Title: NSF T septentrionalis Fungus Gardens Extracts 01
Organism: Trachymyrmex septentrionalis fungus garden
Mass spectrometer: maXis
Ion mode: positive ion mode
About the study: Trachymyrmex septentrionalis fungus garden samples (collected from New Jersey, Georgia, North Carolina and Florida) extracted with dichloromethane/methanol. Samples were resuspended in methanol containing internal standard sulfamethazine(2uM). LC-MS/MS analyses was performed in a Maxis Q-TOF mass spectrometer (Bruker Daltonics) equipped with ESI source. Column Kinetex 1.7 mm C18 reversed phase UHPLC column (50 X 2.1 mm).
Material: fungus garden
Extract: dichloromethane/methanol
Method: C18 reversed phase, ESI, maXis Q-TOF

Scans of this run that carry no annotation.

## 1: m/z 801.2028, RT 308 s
{"msms": {"177.0526": 100.0,"317.0685": 63.3,"318.0707": 16.8,"287.0612": 16.5,"511.3105": 16.2,"178.0564": 14.5,"615.2007": 11.8,"642.3003": 10.8,"244.0790": 10.6,"346.2381": 10.2,"511.0761": 10.2,"221.1154": 10.0,"529.0464": 10.0,"546.2656": 9.6}}

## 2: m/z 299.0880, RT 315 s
{"msms": {"195.0271": 100.0,"193.0111": 36.1,"211.0233": 22.5,"196.0298": 13.2,"194.0158": 10.7,"197.0322": 3.1,"212.0276": 3.0,"213.0321": 2.1}}

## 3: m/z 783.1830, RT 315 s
{"msms": {"321.0686": 100.0,"744.2158": 30.5,"485.3023": 28.9,"309.1523": 28.0,"287.0575": 24.3,"701.3954": 23.4,"455.2354": 23.2,"175.1490": 22.6,"333.0880": 22.0,"572.2682": 21.5,"389.1641": 21.3,"303.0667": 21.1,"483.2037": 20.3,"439.2062": 19.9}}

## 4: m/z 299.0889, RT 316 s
{"msms": {"195.0271": 100.0,"193.0112": 28.4,"211.0210": 18.1,"196.0341": 10.0,"181.0446": 3.2,"194.0336": 2.5,"211.1194": 2.4,"194.0169": 2.3,"171.0746": 2.2,"286.1590": 2.0}}

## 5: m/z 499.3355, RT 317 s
{"msms": {"499.3318": 100.0,"497.3193": 36.3,"227.1409": 13.5,"497.2797": 12.7,"439.2764": 12.5,"313.1046": 11.2,"285.1904": 10.1,"228.1049": 8.8,"423.2568": 8.2,"229.1216": 8.1,"361.2361": 7.5,"399.2738": 7.5,"285.1253": 7.4,"419.0406": 7.3}}

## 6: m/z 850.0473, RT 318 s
{"msms": {"807.9932": 100.0,"808.9971": 23.8,"497.3195": 16.3,"499.3432": 8.8,"718.3466": 6.6,"809.0652": 6.6,"431.6941": 6.4,"439.0956": 6.3,"430.2539": 6.2,"503.2388": 6.0,"381.2219": 6.0,"674.8489": 6.0,"835.4374": 5.8,"362.1843": 5.7}}

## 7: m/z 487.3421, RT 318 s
{"msms": {"487.3369": 100.0,"233.1534": 85.2,"217.1584": 60.0,"451.3196": 60.0,"215.1446": 57.2,"205.1575": 56.1,"187.1482": 55.6,"315.1933": 55.2,"269.1868": 54.6,"469.3393": 54.4,"234.1546": 31.7,"333.2064": 27.5,"271.1666": 27.2,"316.1940": 26.9}}

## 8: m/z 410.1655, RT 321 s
{"msms": {"191.0287": 100.0,"293.1380": 74.7,"233.0973": 70.9,"277.1212": 64.6,"325.2422": 62.0,"221.0097": 51.3,"247.1354": 51.3,"346.2482": 51.3,"288.1983": 46.2,"340.2214": 45.6,"193.1002": 44.3,"235.1044": 41.1,"335.1882": 41.1,"349.1012": 41.1}}

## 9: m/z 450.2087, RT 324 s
{"msms": {"390.1904": 100.0,"450.2069": 80.5,"188.1406": 43.2,"330.1712": 24.2,"213.1785": 9.7,"448.3094": 9.4,"371.2603": 8.2,"391.1872": 8.2,"203.1519": 8.2,"339.2285": 8.2,"281.0095": 7.7,"228.1338": 7.4,"221.1696": 7.3,"300.2104": 7.3}}

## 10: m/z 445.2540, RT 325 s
{"msms": {"188.1423": 100.0,"315.1888": 29.3,"323.2302": 21.2,"269.1887": 21.0,"427.2895": 19.5,"368.0319": 18.7,"187.1768": 18.5,"406.3251": 18.3,"251.1704": 17.8,"237.1582": 17.6,"253.1574": 17.6,"245.1854": 17.2,"365.2117": 17.2,"264.0463": 17.0}}

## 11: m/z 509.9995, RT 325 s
{"msms": {"507.3072": 100.0,"379.3841": 94.1,"507.1691": 90.4,"459.2687": 89.7,"263.1775": 85.3,"459.2336": 83.1,"229.1982": 78.7,"367.3038": 78.7,"287.1755": 77.9,"365.2110": 77.2,"371.2177": 76.5,"393.3158": 75.0,"424.4667": 74.3,"367.2607": 73.5}}

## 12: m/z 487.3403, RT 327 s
{"msms": {"487.3470": 100.0,"441.3372": 45.9,"219.0631": 37.7,"485.3198": 27.9,"442.3344": 22.7,"333.2105": 18.7,"287.1983": 17.4,"287.1294": 16.0,"187.1479": 14.9,"469.3275": 14.2,"451.3365": 13.9,"173.1339": 13.7,"233.1557": 13.6,"423.3211": 13.3}}

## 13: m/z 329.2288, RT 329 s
{"msms": {"329.2261": 100.0,"327.2701": 10.5,"270.0755": 9.8,"197.0817": 9.3,"210.9525": 8.3,"314.2148": 7.6,"247.2010": 7.5,"315.0410": 7.2,"225.1786": 7.0,"314.1941": 6.8,"295.1127": 6.7,"257.0397": 5.8,"179.1026": 5.6,"249.1792": 5.3}}

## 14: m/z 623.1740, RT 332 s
{"msms": {"315.0854": 100.0,"316.0896": 36.8,"381.1928": 20.9,"607.1071": 19.7,"458.0038": 18.3,"556.3517": 17.9,"540.0074": 16.7,"237.1114": 16.4,"385.1664": 15.9,"236.1696": 15.8,"291.0709": 15.8,"271.0988": 15.3,"293.1656": 15.0,"172.0397": 14.8}}

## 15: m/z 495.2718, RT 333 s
{"msms": {"495.2694": 100.0,"387.2075": 17.2,"344.1466": 15.5,"302.1700": 14.6,"335.2297": 14.6,"257.1201": 13.1,"167.1278": 12.6,"273.1547": 12.6,"493.2956": 12.5,"185.1228": 12.4,"284.1694": 12.1,"230.1635": 12.0,"283.9872": 11.7,"321.1493": 11.7}}

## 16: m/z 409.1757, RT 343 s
{"msms": {"409.1754": 100.0,"179.0309": 12.0,"173.1386": 4.7,"279.1501": 4.4,"266.9856": 4.4,"347.2244": 4.3,"316.0787": 4.1,"297.2135": 3.9,"373.1342": 3.9,"329.1498": 3.7,"407.2553": 3.6,"298.9424": 3.6,"249.1346": 3.4,"197.0431": 3.4}}

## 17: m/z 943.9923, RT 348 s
{"msms": {"437.1928": 100.0,"943.9798": 26.0,"426.3347": 11.2,"527.3316": 10.0,"589.3652": 8.9,"417.2298": 8.8,"465.2004": 8.3,"567.3201": 8.3,"542.2791": 8.1,"453.1772": 8.0,"505.1480": 7.9,"565.7885": 7.9,"471.1812": 7.8,"315.2446": 7.7}}

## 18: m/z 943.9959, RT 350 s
{"msms": {"437.1945": 100.0,"943.9874": 29.2,"438.2061": 26.0,"265.1162": 23.7,"763.3322": 22.6,"493.2906": 21.5,"487.3169": 19.9,"298.1169": 18.2,"912.5578": 18.0,"310.0282": 16.1,"631.4375": 15.8,"229.0800": 15.5,"705.1677": 15.5,"459.2964": 15.4}}

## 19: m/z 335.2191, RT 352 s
{"msms": {"233.0812": 100.0,"335.2212": 19.2,"205.0869": 16.9,"180.0915": 12.5,"198.0537": 12.5,"201.0528": 12.2,"257.1469": 11.0,"234.0858": 10.9,"176.1414": 10.5,"303.0840": 9.0,"291.2477": 8.9,"189.1670": 8.6,"193.0436": 8.6,"183.0387": 8.3}}

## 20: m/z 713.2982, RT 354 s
{"msms": {"713.3035": 100.0,"653.2736": 66.1,"271.1681": 24.7,"593.2529": 22.8,"654.2916": 18.5,"711.4034": 12.6,"473.2142": 12.2,"594.2666": 11.5,"335.2139": 10.3,"183.1132": 9.6,"655.2692": 9.2,"177.1716": 9.2,"211.1457": 8.7,"585.3494": 8.7}}

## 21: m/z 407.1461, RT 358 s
{"msms": {"335.0884": 100.0,"407.1490": 77.9,"313.1066": 68.6,"231.0239": 44.1,"303.0848": 43.3,"209.0430": 39.7,"336.0955": 25.2,"321.0718": 20.3,"217.0074": 16.2,"283.0552": 10.5,"314.1011": 8.9,"249.0361": 8.7,"271.0973": 8.1,"304.0886": 6.9}}

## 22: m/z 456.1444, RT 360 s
{"msms": {"321.0605": 100.0,"352.0809": 40.3,"439.1218": 40.2,"425.1282": 26.8,"320.0504": 25.3,"408.0981": 24.7,"456.1502": 19.4,"189.1614": 16.6,"192.0305": 14.5,"426.1259": 14.2,"422.3151": 13.8,"247.1657": 13.4,"301.2121": 13.0,"249.1801": 12.8}}

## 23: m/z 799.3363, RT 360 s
{"msms": {"799.3381": 100.0,"739.3124": 37.5,"740.3179": 36.0,"337.0960": 16.7,"407.1596": 13.3,"321.1124": 12.4,"417.2218": 11.8,"338.1071": 11.4,"366.2429": 10.9,"797.5109": 9.9,"339.1178": 9.2,"299.2049": 8.9,"740.2591": 8.4,"454.2568": 8.2}}

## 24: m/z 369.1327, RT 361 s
{"msms": {"219.0642": 100.0,"247.0577": 13.4,"220.0690": 12.0,"179.0734": 8.5,"298.1169": 7.7,"299.1191": 6.6,"297.1141": 6.4,"209.0416": 6.1,"191.0669": 6.0,"235.0561": 5.7,"337.1496": 5.5,"192.0659": 5.1,"367.1770": 5.0,"333.3218": 4.8}}

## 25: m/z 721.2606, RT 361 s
{"msms": {"407.1458": 100.0,"337.1046": 83.3,"338.1115": 29.6,"408.1521": 27.5,"335.0880": 9.8,"407.0441": 7.6,"193.0540": 7.2,"425.0815": 7.2,"383.2108": 6.3,"423.1253": 5.6,"361.1371": 5.5,"689.2936": 5.5,"373.2171": 5.1,"686.2070": 5.1}}

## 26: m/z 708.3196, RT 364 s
{"msms": {"708.3270": 100.0,"648.2946": 55.7,"266.1873": 21.1,"649.3066": 18.4,"381.1295": 17.1,"588.2775": 15.4,"382.1314": 10.1,"337.1062": 8.6,"589.2820": 8.4,"529.2516": 5.8,"267.1946": 5.4,"564.1616": 5.2,"567.3538": 5.1,"706.3849": 4.8}}

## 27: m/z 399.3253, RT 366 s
{"msms": {"399.3217": 100.0,"381.3124": 82.9,"225.1646": 31.7,"339.2612": 23.4,"187.1430": 20.0,"227.1788": 20.0,"201.1276": 18.5,"363.2978": 17.7,"241.0401": 17.6,"382.3193": 15.9,"299.2375": 15.5,"173.1305": 14.5,"243.2115": 13.4,"208.0588": 13.1}}

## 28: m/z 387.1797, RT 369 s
{"msms": {"179.0349": 100.0,"251.0908": 49.5,"387.1805": 49.0,"283.0943": 32.8,"241.0833": 29.4,"295.1029": 17.4,"184.1315": 17.1,"296.1015": 15.2,"324.1191": 15.2,"320.9650": 14.6,"203.1820": 14.3,"223.1498": 12.5,"274.9849": 12.5,"193.0990": 12.0}}

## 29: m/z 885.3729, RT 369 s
{"msms": {"885.3710": 100.0,"826.3487": 17.1,"825.3448": 16.3,"409.1660": 12.3,"765.3192": 11.5,"500.3393": 7.5,"569.2397": 7.5,"384.2256": 7.3,"827.3541": 7.0,"600.2006": 6.3,"499.1541": 6.3,"404.2039": 5.7,"497.3643": 5.6,"365.1916": 5.6}}

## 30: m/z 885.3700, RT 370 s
{"msms": {"885.3723": 100.0,"825.3436": 26.1,"826.3527": 11.8,"263.1793": 9.8,"765.3342": 9.4,"827.3563": 8.6,"766.3112": 7.4,"864.5284": 6.5,"399.2122": 6.3,"443.3478": 6.2,"854.4212": 5.8,"745.6208": 5.6,"373.0131": 5.6,"528.2318": 5.2}}

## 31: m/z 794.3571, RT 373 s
{"msms": {"794.3574": 100.0,"734.3409": 30.4,"735.3470": 18.4,"674.3182": 10.6,"352.2236": 8.9,"292.2116": 7.8,"293.2073": 6.1,"614.2988": 4.9,"675.3236": 4.3,"406.0083": 3.6,"205.1584": 2.9,"335.2209": 2.9,"554.2672": 2.7,"219.0775": 2.6}}

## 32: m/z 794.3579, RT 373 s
{"msms": {"794.3573": 100.0,"734.3345": 46.2,"352.2213": 17.2,"735.3334": 14.3,"674.3134": 12.6,"292.2039": 8.5,"452.2471": 4.8,"353.2306": 4.3,"562.4988": 4.2,"247.1382": 3.8,"249.1197": 3.8,"603.8445": 3.8,"434.2263": 3.5,"615.2971": 3.5}}

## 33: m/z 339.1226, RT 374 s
{"msms": {"219.0661": 100.0,"220.0689": 20.2,"233.0847": 17.9,"177.0174": 12.7,"297.1129": 9.7,"201.0575": 9.1,"217.0475": 6.4,"191.0695": 6.4,"179.0359": 5.9,"193.0481": 5.7,"177.0541": 4.7,"204.0399": 4.4,"337.1393": 3.9,"253.0488": 3.3}}

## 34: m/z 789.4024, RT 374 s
{"msms": {"292.2056": 100.0,"352.2250": 39.5,"279.2575": 16.7,"674.3213": 16.4,"246.1439": 15.9,"603.0086": 15.9,"705.8858": 15.5,"574.3292": 15.1,"402.1604": 14.9,"555.3074": 14.4,"402.3133": 14.2,"369.1690": 13.9,"420.1348": 13.9,"497.3220": 13.9}}

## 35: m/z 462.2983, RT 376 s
{"msms": {"182.0581": 100.0,"357.0615": 36.5,"341.2506": 24.3,"321.0423": 23.6,"399.3231": 22.4,"337.2778": 20.5,"215.1440": 18.5,"358.0679": 18.2,"245.2243": 14.0,"217.2103": 13.9,"255.1307": 13.9,"287.2015": 13.9,"323.1515": 13.9,"376.0715": 13.9}}

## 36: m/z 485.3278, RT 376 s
{"msms": {"467.3085": 100.0,"379.2087": 73.0,"357.0619": 70.3,"483.3397": 68.1,"339.0494": 63.2,"173.0937": 60.0,"263.0306": 58.9,"384.0886": 58.9,"196.1205": 56.2,"259.2184": 55.7,"419.2781": 55.7,"189.1785": 54.6,"374.2954": 53.5,"180.0371": 52.4}}

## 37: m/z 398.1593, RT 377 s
{"msms": {"294.0978": 100.0,"248.0951": 20.7,"295.1029": 13.2,"221.0834": 11.2,"187.1102": 10.3,"352.1568": 9.1,"226.1660": 9.0,"196.0297": 8.9,"292.1159": 8.5,"211.0329": 8.4,"325.2427": 7.8,"219.0727": 7.6,"179.0316": 7.5,"195.1236": 7.1}}

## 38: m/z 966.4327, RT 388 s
{"msms": {"966.4309": 100.0,"906.4147": 13.1,"907.4345": 8.6,"846.3835": 5.3,"465.2843": 4.5,"404.2649": 4.3,"786.3618": 3.6,"688.3392": 3.5,"220.9978": 3.2,"221.1322": 3.1,"745.3713": 2.9,"497.2959": 2.9,"964.5941": 2.8,"494.2892": 2.7}}

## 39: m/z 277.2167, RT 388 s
{"msms": {"224.1283": 100.0,"195.0864": 11.3,"275.0128": 5.8,"194.0788": 5.6,"255.1255": 4.8,"266.7825": 4.2,"251.1577": 3.6,"196.1296": 3.0,"208.0808": 2.4}}

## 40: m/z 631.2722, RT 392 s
{"msms": {"631.2758": 100.0,"571.2556": 94.4,"249.1667": 70.6,"511.2307": 60.5,"572.2524": 55.5,"353.1981": 45.7,"335.1847": 28.9,"335.2199": 22.3,"319.2198": 21.9,"207.1239": 21.8,"573.2742": 21.3,"629.4166": 21.3,"579.4756": 20.3,"475.7469": 19.6}}

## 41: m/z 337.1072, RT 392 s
{"msms": {"233.0788": 100.0,"233.0447": 71.6,"234.0486": 21.8,"281.0401": 8.7,"309.1743": 8.7,"299.0547": 8.1,"256.2674": 7.8,"223.0815": 7.6,"251.0499": 7.6,"195.0932": 6.6,"173.0700": 6.4,"205.0509": 6.0,"205.0868": 5.9,"201.0600": 5.8}}

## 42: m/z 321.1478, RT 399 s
{"msms": {"321.1519": 100.0,"291.1004": 47.3,"279.1023": 39.5,"243.1161": 34.0,"292.1061": 32.6,"247.0754": 31.7,"191.0714": 28.6,"251.1117": 26.4,"228.0901": 25.2,"219.1043": 24.4,"206.0911": 20.8,"189.0813": 20.7,"213.0875": 20.4,"215.0688": 20.4}}

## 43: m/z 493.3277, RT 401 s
{"msms": {"493.3322": 100.0,"193.1698": 12.4,"423.3351": 10.0,"477.3229": 9.9,"279.2282": 9.3,"286.0260": 9.0,"262.1230": 8.6,"401.1327": 8.4,"437.2722": 8.1,"288.1115": 7.7,"183.0819": 7.6,"450.2800": 7.6,"240.1351": 7.5,"210.1287": 7.2}}

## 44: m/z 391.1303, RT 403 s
{"msms": {"233.0812": 100.0,"355.1486": 93.5,"179.0336": 72.1,"391.1284": 22.7,"251.0859": 22.6,"197.0417": 18.3,"231.0081": 17.2,"286.0755": 16.4,"180.0394": 15.2,"283.1040": 14.6,"356.1476": 14.0,"247.1708": 13.5,"215.0521": 12.9,"212.9950": 12.0}}

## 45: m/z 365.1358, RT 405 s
{"msms": {"365.1367": 100.0,"284.2892": 19.1,"301.1566": 15.0,"179.9809": 13.2,"321.1882": 12.4,"305.1352": 12.1,"273.1159": 10.3,"243.0991": 9.9,"350.1598": 9.4,"201.1555": 9.1,"304.1891": 8.8,"236.1288": 8.7,"198.1771": 8.4,"307.1395": 7.8}}

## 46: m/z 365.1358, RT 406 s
{"msms": {"365.1360": 100.0,"243.0992": 13.9,"205.0004": 12.7,"294.2001": 9.7,"263.0760": 8.9,"268.1815": 8.2,"179.0369": 7.1,"231.1762": 7.0,"238.2478": 6.7,"263.0596": 6.6,"244.0981": 6.4,"247.1764": 6.3,"241.0574": 5.7,"284.2943": 5.7}}

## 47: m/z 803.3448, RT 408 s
{"msms": {"803.3448": 100.0,"743.3180": 54.2,"744.3319": 17.6,"365.1359": 11.1,"683.2966": 9.9,"461.3035": 9.7,"261.0978": 8.9,"606.7516": 8.0,"799.4421": 8.0,"213.1626": 7.6,"388.1517": 7.3,"736.8832": 7.3,"528.2234": 7.0,"599.1158": 7.0}}

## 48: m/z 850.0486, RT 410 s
{"msms": {"808.0005": 100.0,"809.0079": 26.8,"365.1322": 24.5,"809.9926": 9.5,"317.2108": 7.6,"478.5219": 7.1,"366.1376": 7.0,"455.3015": 6.8,"846.4095": 6.7,"283.1043": 6.6,"739.3655": 6.4,"808.1832": 5.9,"249.1669": 5.7,"503.3829": 5.7}}

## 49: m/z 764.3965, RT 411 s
{"msms": {"422.2498": 100.0,"423.2590": 32.8,"362.2301": 13.3,"421.2254": 12.0,"365.1339": 10.6,"299.2003": 5.5,"366.1421": 5.2,"419.2197": 4.9,"319.1613": 4.9,"411.1390": 4.7,"184.0752": 4.2,"761.2650": 4.2,"304.2154": 4.1,"419.1808": 4.0}}

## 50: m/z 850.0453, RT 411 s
{"msms": {"808.0025": 100.0,"365.1345": 17.3,"809.0034": 14.9,"808.1100": 8.5,"847.4976": 7.4,"553.3309": 6.2,"673.4206": 5.8,"366.1381": 5.5,"690.6429": 5.5,"538.6887": 5.1,"528.6733": 5.0,"297.0806": 5.0,"384.1906": 4.8,"281.1053": 4.8}}

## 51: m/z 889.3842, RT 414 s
{"msms": {"889.3798": 100.0,"829.3636": 54.8,"830.3661": 17.8,"817.5108": 10.3,"709.3169": 9.8,"327.2004": 9.6,"831.3636": 9.0,"770.3384": 8.1,"466.2605": 8.1,"769.3396": 7.9,"649.2928": 7.9,"383.1398": 7.8,"477.2393": 7.2,"540.2330": 7.2}}

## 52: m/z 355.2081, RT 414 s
{"msms": {"337.2054": 100.0,"319.1991": 46.4,"353.2092": 39.9,"277.2244": 18.3,"320.1964": 17.7,"263.2346": 14.6,"195.0189": 14.1,"183.1745": 13.6,"248.0716": 13.0,"225.0898": 11.9,"184.0519": 10.7,"275.2284": 10.4,"325.1744": 9.1,"261.0961": 8.8}}

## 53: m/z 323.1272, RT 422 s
{"msms": {"219.0646": 100.0,"323.1282": 25.6,"220.0729": 22.4,"201.0556": 18.1,"237.0747": 13.5,"178.0225": 8.1,"177.0167": 6.5,"191.0665": 5.5,"203.1782": 4.9,"181.0463": 4.4,"203.0559": 3.6,"297.1672": 3.6,"179.0336": 3.4,"282.1221": 3.2}}

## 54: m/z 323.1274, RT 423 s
{"msms": {"219.0648": 100.0,"323.1287": 35.3,"220.0699": 10.3,"191.0684": 8.7,"179.0361": 8.1,"217.0485": 6.2,"227.0638": 3.8,"178.0062": 3.7,"264.1029": 3.7,"177.0579": 3.6,"192.0428": 3.5,"282.1175": 3.4,"212.1553": 3.3,"177.0210": 3.2}}

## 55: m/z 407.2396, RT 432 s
{"msms": {"407.2364": 100.0,"295.1136": 40.5,"347.2244": 37.1,"235.0980": 32.1,"296.1123": 22.0,"285.1117": 13.3,"236.2279": 10.9,"355.6520": 10.7,"270.0562": 9.7,"400.3907": 9.7,"309.0366": 9.1,"320.1205": 9.1,"320.2445": 8.5,"319.0862": 8.3}}

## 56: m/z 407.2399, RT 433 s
{"msms": {"407.2432": 100.0,"347.2187": 56.4,"235.0971": 37.6,"295.1146": 22.1,"348.2220": 21.9,"379.0883": 21.3,"341.1262": 19.4,"270.2066": 15.6,"209.1285": 13.4,"345.0563": 13.4,"288.2047": 13.3,"363.0549": 13.3,"283.1009": 13.0,"213.1080": 12.7}}

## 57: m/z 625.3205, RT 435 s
{"msms": {"623.2466": 100.0,"545.2128": 92.3,"605.2382": 64.8,"606.2347": 53.3,"546.2231": 43.0,"573.2137": 40.4,"251.1268": 37.9,"191.1043": 36.8,"577.2437": 27.4,"535.2347": 27.3,"574.2119": 25.3,"453.1740": 22.6,"564.2224": 20.7,"529.2233": 19.4}}

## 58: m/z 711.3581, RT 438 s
{"msms": {"217.1231": 100.0,"711.3666": 33.7,"651.3307": 33.0,"539.2076": 26.7,"709.4890": 18.8,"457.2046": 16.9,"189.1270": 16.0,"709.3608": 14.5,"218.1226": 14.4,"474.3804": 14.0,"355.1804": 12.7,"652.3463": 11.2,"527.2950": 10.9,"709.2747": 10.9}}

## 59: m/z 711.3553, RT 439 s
{"msms": {"217.1241": 100.0,"711.3641": 51.8,"651.3307": 40.3,"277.1493": 25.7,"457.2139": 23.9,"489.3324": 20.2,"356.1667": 19.9,"652.3362": 19.1,"199.1070": 19.0,"709.4218": 17.9,"310.9807": 17.5,"355.1881": 17.3,"240.1165": 17.2,"249.1183": 16.9}}

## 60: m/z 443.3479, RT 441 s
{"msms": {"340.3230": 100.0,"284.2663": 74.7,"209.1292": 60.3,"341.3235": 54.5,"271.2032": 51.6,"397.2550": 44.8,"201.1636": 41.9,"273.2606": 40.4,"283.1773": 40.1,"189.1617": 38.6,"285.2820": 36.5,"189.1268": 36.1,"203.1772": 35.0,"184.1149": 34.7}}

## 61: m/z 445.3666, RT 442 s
{"msms": {"445.3700": 100.0,"443.3316": 68.4,"427.3506": 35.5,"229.1570": 22.0,"199.1460": 21.9,"293.1804": 21.6,"391.3307": 20.1,"186.1355": 18.4,"217.1601": 17.8,"174.1391": 17.6,"200.1500": 16.4,"194.1159": 15.9,"269.1829": 15.9,"185.0939": 14.9}}

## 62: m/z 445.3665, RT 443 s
{"msms": {"445.3707": 100.0,"427.3567": 39.9,"443.3023": 32.3,"443.3565": 31.6,"293.1720": 30.3,"428.3529": 27.6,"391.3430": 26.8,"409.3579": 26.7,"175.1107": 24.5,"397.3065": 19.3,"414.8057": 17.5,"311.2336": 17.3,"252.1833": 16.1,"287.1976": 15.1}}

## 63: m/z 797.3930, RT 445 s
{"msms": {"797.3882": 100.0,"243.1349": 82.7,"625.2514": 53.8,"303.1575": 52.8,"737.3830": 50.5,"239.1296": 24.2,"353.2000": 24.2,"261.1427": 24.0,"244.1374": 23.4,"794.5351": 22.2,"327.1880": 21.8,"413.3494": 21.8,"542.8553": 21.3,"691.1961": 21.3}}

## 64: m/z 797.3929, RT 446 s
{"msms": {"243.1353": 100.0,"797.4024": 89.8,"363.1778": 42.0,"737.3755": 41.1,"795.5385": 32.4,"303.1577": 32.2,"543.2496": 26.9,"364.1840": 26.5,"219.1432": 24.5,"794.5363": 23.1,"625.2517": 22.2,"424.2850": 21.6,"193.2020": 20.7,"244.1403": 20.4}}

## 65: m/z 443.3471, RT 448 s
{"msms": {"425.3386": 100.0,"181.1134": 91.1,"285.1888": 82.3,"279.1575": 72.2,"309.2340": 56.0,"243.2140": 54.0,"243.1773": 50.8,"197.1532": 49.6,"216.8999": 49.2,"201.1318": 48.8,"305.2311": 46.3,"185.1337": 45.6,"238.1712": 45.6,"229.1948": 43.5}}

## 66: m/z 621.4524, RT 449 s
{"msms": {"619.4326": 100.0,"545.2242": 50.8,"321.2517": 31.6,"605.2537": 28.1,"189.1666": 25.3,"276.2378": 24.7,"509.2489": 24.7,"564.2699": 23.9,"301.2204": 23.1,"212.9485": 22.7,"201.1333": 21.5,"316.2306": 21.5,"314.2177": 20.9,"285.2174": 20.6}}

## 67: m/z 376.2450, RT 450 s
{"msms": {"376.2427": 100.0,"316.2309": 29.8,"264.1189": 26.1,"317.2240": 12.2,"204.1002": 11.0,"227.1012": 8.1,"308.2965": 6.7,"199.1100": 6.5,"183.1186": 5.7,"205.0979": 5.1,"357.0586": 5.1,"230.0639": 3.5,"265.1225": 3.5,"267.1301": 2.7}}

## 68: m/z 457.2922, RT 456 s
{"msms": {"457.2909": 100.0,"226.1405": 11.0,"190.1214": 7.3,"191.1728": 5.9,"274.1850": 5.4,"198.1440": 5.1,"209.1126": 4.7,"329.2497": 4.6,"192.1824": 4.4,"231.1860": 4.2,"257.2245": 4.1,"244.2238": 4.0,"205.1918": 3.9,"237.0498": 3.9}}

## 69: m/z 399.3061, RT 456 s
{"msms": {"399.3116": 100.0,"359.1850": 10.5,"343.2142": 10.3,"202.1097": 7.8,"397.2380": 7.5,"265.1878": 7.0,"221.1482": 6.0,"270.2728": 5.9,"224.1254": 5.5,"285.1095": 5.1,"282.2764": 4.8,"239.0363": 3.6}}

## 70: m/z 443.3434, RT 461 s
{"msms": {"443.3371": 100.0,"189.1666": 19.5,"173.1031": 15.9,"385.2658": 14.8,"269.2251": 14.0,"244.2087": 12.7,"172.0892": 12.4,"298.2148": 12.4,"197.0913": 11.9,"259.2571": 11.0,"175.1141": 10.9,"277.1921": 10.7,"211.1468": 10.4,"195.1149": 10.3}}

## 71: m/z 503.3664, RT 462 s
{"msms": {"220.2121": 100.0,"179.1068": 92.0,"348.2784": 86.7,"171.0975": 78.8,"468.3289": 77.0,"233.1190": 75.2,"189.1081": 70.8,"313.2728": 70.8,"355.2646": 69.9,"292.1600": 68.1,"501.3832": 67.3,"445.2835": 65.5,"304.1302": 64.6,"229.1195": 61.1}}

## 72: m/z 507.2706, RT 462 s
{"msms": {"507.2691": 100.0,"219.1366": 10.6,"198.0744": 7.6,"292.1392": 7.5,"335.1862": 7.2,"189.1254": 7.1,"249.1121": 6.6,"185.0996": 6.5,"267.1750": 6.5,"505.3375": 6.5,"226.0921": 6.1,"491.3807": 6.0,"217.1166": 6.0,"261.1882": 6.0}}

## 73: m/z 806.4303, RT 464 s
{"msms": {"806.4211": 100.0,"746.4040": 15.8,"373.2177": 14.2,"457.2912": 10.8,"312.1946": 10.3,"747.4207": 9.7,"469.3296": 9.4,"401.2433": 8.8,"338.8618": 8.2,"313.2164": 8.0,"403.1475": 8.0,"468.3430": 7.9,"767.4200": 7.6,"803.5145": 7.6}}

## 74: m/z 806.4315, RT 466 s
{"msms": {"806.4280": 100.0,"746.4069": 30.3,"747.4117": 14.0,"312.1883": 10.5,"313.1927": 10.1,"184.0702": 9.1,"748.4088": 8.1,"372.2097": 6.9,"626.3831": 6.9,"794.5192": 6.5,"391.2322": 6.4,"520.2974": 6.3,"333.1661": 6.1,"344.3130": 5.6}}

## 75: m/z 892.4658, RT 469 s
{"msms": {"892.4666": 100.0,"832.4453": 22.0,"833.4479": 9.2,"888.5880": 6.9,"338.2180": 6.7,"889.5765": 6.1,"549.2585": 5.6,"178.0916": 4.7,"560.7466": 4.7,"772.4374": 4.5,"173.0989": 4.4,"666.1763": 4.4,"890.6207": 4.4,"245.1192": 4.3}}

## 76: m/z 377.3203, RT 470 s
{"msms": {"377.3167": 100.0,"197.1336": 11.6,"237.1659": 10.9,"251.1777": 9.6,"252.1907": 9.5,"199.1451": 9.3,"253.1914": 9.3,"201.1663": 6.9,"198.1321": 5.2,"211.1734": 4.8,"335.1898": 4.8,"219.2125": 4.7,"185.1004": 4.6,"243.1437": 4.5}}

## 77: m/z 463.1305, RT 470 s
{"msms": {"299.0629": 100.0,"225.0418": 58.0,"226.0424": 26.5,"285.0042": 18.1,"443.3486": 17.1,"301.0608": 16.8,"282.0555": 16.2,"281.0475": 15.2,"283.0244": 14.6,"225.1394": 14.3,"246.2258": 14.2,"241.1576": 13.8,"229.1270": 13.3,"205.1246": 13.0}}

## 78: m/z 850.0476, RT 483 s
{"msms": {"807.9971": 100.0,"809.0005": 22.9,"847.4404": 14.8,"847.4792": 9.9,"423.2921": 7.5,"333.1915": 7.2,"848.4625": 6.3,"253.2108": 5.9,"809.9946": 5.7,"844.9806": 5.2,"763.3995": 5.0,"797.5533": 5.0,"799.4806": 5.0,"398.2379": 4.7}}

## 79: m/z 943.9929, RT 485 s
{"msms": {"499.3422": 100.0,"944.0045": 25.4,"584.5825": 21.6,"241.1621": 19.2,"199.1483": 18.0,"916.9207": 18.0,"379.2422": 17.9,"761.3580": 17.9,"500.3243": 17.7,"283.1422": 17.4,"466.3632": 17.1,"255.1854": 16.1,"237.1383": 15.9,"337.1411": 15.4}}

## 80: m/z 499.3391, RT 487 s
{"msms": {"499.3389": 100.0,"482.3226": 8.6,"481.3308": 8.5,"479.3389": 5.1,"397.2674": 3.6,"466.3303": 3.4,"221.0420": 3.3,"239.0609": 3.0,"415.3675": 2.9,"179.1781": 2.9,"269.1952": 2.9,"483.3470": 2.9,"245.2360": 2.9,"331.2555": 2.9}}

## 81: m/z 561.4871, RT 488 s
{"msms": {"245.2250": 100.0,"263.2375": 92.1,"561.4907": 72.1,"175.1460": 37.5,"189.1650": 30.2,"543.4730": 30.2,"525.4654": 28.4,"307.2600": 26.1,"337.2029": 24.9,"219.2103": 21.8,"246.2286": 21.5,"544.4802": 20.1,"329.2447": 18.5,"445.3701": 18.5}}

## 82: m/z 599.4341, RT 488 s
{"msms": {"337.2041": 100.0,"319.1916": 34.6,"355.2140": 20.6,"338.2105": 15.7,"320.1981": 7.4,"339.2273": 6.1,"312.1401": 6.0,"265.1445": 4.4,"322.1485": 4.2,"321.2271": 3.6,"407.2520": 3.0,"178.1276": 2.9,"337.1573": 2.9,"435.2866": 2.8}}

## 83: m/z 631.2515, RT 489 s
{"msms": {"537.2233": 100.0,"581.2121": 66.6,"555.2346": 37.9,"587.2570": 34.1,"538.2270": 26.7,"533.2542": 24.4,"631.2520": 18.1,"582.2155": 17.7,"613.2487": 17.3,"511.2398": 13.3,"628.4468": 12.7,"277.0874": 12.3,"337.2070": 11.7,"271.1412": 11.6}}

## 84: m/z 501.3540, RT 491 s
{"msms": {"501.3580": 100.0,"181.1180": 12.3,"499.3456": 8.2,"271.1734": 8.1,"255.0636": 7.3,"240.1001": 6.6,"294.1689": 6.6,"197.0790": 5.9,"421.3425": 5.8,"323.1838": 5.6,"182.0941": 5.6,"483.3396": 5.6,"179.1014": 5.5,"201.0149": 5.4}}

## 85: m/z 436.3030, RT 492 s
{"msms": {"436.2997": 100.0,"324.1776": 89.0,"203.1793": 22.1,"325.1856": 19.4,"212.0534": 19.3,"259.2434": 18.2,"219.1040": 13.3,"325.1541": 13.0,"434.3357": 11.8,"228.9952": 10.9,"391.3525": 10.9,"177.1256": 10.8,"257.1276": 9.8,"296.1817": 9.8}}

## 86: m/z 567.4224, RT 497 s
{"msms": {"567.4227": 100.0,"368.3499": 39.8,"234.1453": 22.3,"394.3563": 15.3,"262.1365": 12.3,"280.1572": 11.2,"178.0960": 10.6,"504.4205": 9.8,"565.4058": 9.7,"217.1204": 9.3,"311.2948": 9.3,"369.3563": 9.3,"219.1732": 9.2,"199.1498": 9.1}}

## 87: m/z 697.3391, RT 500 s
{"msms": {"581.2387": 100.0,"659.2866": 74.9,"637.3049": 42.6,"582.2458": 34.0,"638.3059": 25.7,"660.2968": 19.0,"525.1768": 15.5,"393.0822": 10.2,"583.2516": 8.5,"526.1852": 6.3,"469.1314": 5.0,"271.2337": 4.3,"694.4869": 4.1,"345.1033": 4.0}}

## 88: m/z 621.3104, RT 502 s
{"msms": {"621.3047": 100.0,"545.2551": 24.1,"433.1499": 18.4,"591.2617": 13.0,"565.2457": 12.0,"531.2431": 11.0,"559.2369": 8.8,"562.2711": 8.6,"547.2354": 8.2,"491.2545": 8.1,"180.0802": 7.4,"561.2556": 7.2,"546.2629": 7.0,"535.2369": 6.8}}

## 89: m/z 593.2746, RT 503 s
{"msms": {"593.2763": 100.0,"590.3649": 44.6,"530.3471": 30.3,"531.3521": 23.9,"591.3663": 17.0,"533.2603": 13.1,"216.1348": 10.3,"418.2204": 7.7,"262.1452": 6.6,"263.1454": 6.2,"591.2576": 5.5,"280.1526": 5.2,"234.1559": 4.9,"471.3250": 4.1}}

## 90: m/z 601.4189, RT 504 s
{"msms": {"499.1425": 100.0,"543.3754": 91.9,"447.2913": 88.7,"389.2466": 78.3,"381.2778": 50.8,"563.3745": 43.8,"544.3788": 43.3,"505.3322": 41.2,"423.2824": 33.8,"521.4036": 29.9,"409.2720": 28.2,"500.1377": 25.3,"497.3489": 25.0,"522.3937": 22.3}}

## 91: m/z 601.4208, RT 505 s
{"msms": {"543.3817": 100.0,"389.2501": 69.0,"499.1459": 62.8,"505.3310": 58.4,"331.2068": 47.1,"229.0475": 40.7,"506.3209": 38.0,"447.2802": 37.6,"521.3976": 37.4,"211.0608": 36.3,"371.2439": 31.9,"500.1494": 31.4,"325.2126": 30.3,"247.0688": 29.2}}
